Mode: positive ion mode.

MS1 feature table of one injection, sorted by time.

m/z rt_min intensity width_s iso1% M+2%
558.488 17.25 2.5e1 4 - -
555.562 17.25 2.4e1 6 - -
507.461 17.25 2.3e1 4 - -
576.539 17.26 7.0e1 11 - -
630.575 17.26 6.9e1 10 - -
619.585 17.26 6.3e1 20 - -
643.574 17.26 4.4e1 7 - -
273.168 17.26 2.7e1 3 - -
493.447 17.26 2.0e1 8 - -
633.595 17.27 7.7e1 11 - -
605.564 17.27 6.5e1 4 - -
339.351 17.27 5.9e1 5 - -
574.523 17.27 5.7e1 17 - -
661.626 17.27 5.4e1 11 - -
615.551 17.27 5.3e1 4 - -
603.550 17.27 5.3e1 9 - -
129.989 17.27 2.5e1 16 - -
528.419 17.27 2.1e1 4 - -
737.700 17.27 2.0e1 3 - -
595.586 17.28 6.0e1 4 - -
548.501 17.28 5.5e1 7 - -
563.526 17.28 5.2e1 4 - -
534.483 17.28 4.1e1 4 - -
102.089 17.28 2.7e1 20 - -
415.301 17.28 2.6e1 5 - -
729.699 17.28 1.8e1 3 - -
630.585 17.28 7.6e1 15 - -
621.595 17.28 6.7e1 8 - -
575.510 17.28 5.6e1 6 - -
534.495 17.28 4.2e1 9 - -
413.268 17.28 3.8e1 7 - -
556.567 17.28 2.8e1 5 - -
658.610 17.29 7.0e1 11 - -
678.654 17.29 5.9e1 4 - -
680.672 17.29 5.1e1 4 - -
844.634 17.29 4.2e1 7 - -
625.616 17.29 3.9e1 5 - -
553.543 17.29 3.7e1 4 - -
586.514 17.29 3.7e1 7 - -
701.403 17.30 5.8e1 7 - -
656.592 17.30 5.5e1 12 - -
562.518 17.30 5.4e1 4 - -
526.528 17.30 4.8e1 5 - -
726.655 17.30 3.3e1 2 - -
539.526 17.30 3.2e1 6 - -
583.580 17.30 3.2e1 4 - -
845.621 17.30 2.9e1 5 - -
701.416 17.31 7.6e1 7 42 -
645.603 17.31 5.2e1 11 - -
577.545 17.31 5.2e1 3 - -
487.365 17.31 4.2e1 6 - -
598.611 17.31 3.3e1 3 - -
380.333 17.31 1.7e1 6 - -
744.509 17.32 4.5e1 3 - -
339.344 17.33 5.4e1 7 - -
756.669 17.33 3.3e1 5 - -
371.275 17.33 2.6e1 5 - -
484.376 17.33 2.0e1 5 - -
616.565 17.34 6.3e1 18 - -
702.668 17.34 4.7e1 7 - -
657.578 17.34 4.3e1 5 - -
575.526 17.34 4.2e1 5 - -
573.488 17.34 3.9e1 6 - -
401.281 17.34 3.9e1 3 - -
714.681 17.34 3.4e1 7 - -
711.512 17.34 2.5e1 3 - -
688.431 17.34 1.8e1 4 - -
690.647 17.34 7.0e1 5 - -
652.649 17.34 6.6e1 5 - -
602.551 17.34 6.1e1 13 - -
609.606 17.34 5.7e1 5 - -
589.534 17.34 5.6e1 6 - -
443.331 17.34 4.4e1 15 - -
643.585 17.34 3.6e1 4 - -
599.525 17.34 3.4e1 6 - -
385.296 17.34 2.8e1 5 - -
677.659 17.35 4.2e1 5 - -
585.515 17.35 3.6e1 4 - -
621.426 17.35 3.5e1 8 - -
468.409 17.35 2.5e1 5 - -
492.446 17.35 2.2e1 10 - -
495.465 17.35 2.2e1 3 - -
408.367 17.35 2.1e1 3 - -
550.523 17.36 6.8e1 4 - -
678.666 17.36 5.9e1 3 - -
635.625 17.36 5.8e1 3 - -
628.568 17.36 5.0e1 7 - -
720.713 17.36 3.9e1 5 - -
723.681 17.36 2.8e1 6 - -
674.641 17.37 6.1e1 8 - -
617.557 17.37 5.0e1 4 - -
522.493 17.37 5.0e1 11 - -
549.504 17.37 4.4e1 3 - -
510.492 17.37 4.3e1 11 - -
520.472 17.37 3.5e1 16 - -
545.459 17.37 2.8e1 4 - -
506.462 17.37 2.6e1 3 - -
758.723 17.37 2.4e1 6 - -
953.679 17.37 2.0e1 3 - -
182.189 17.38 5.4e1 4 - -
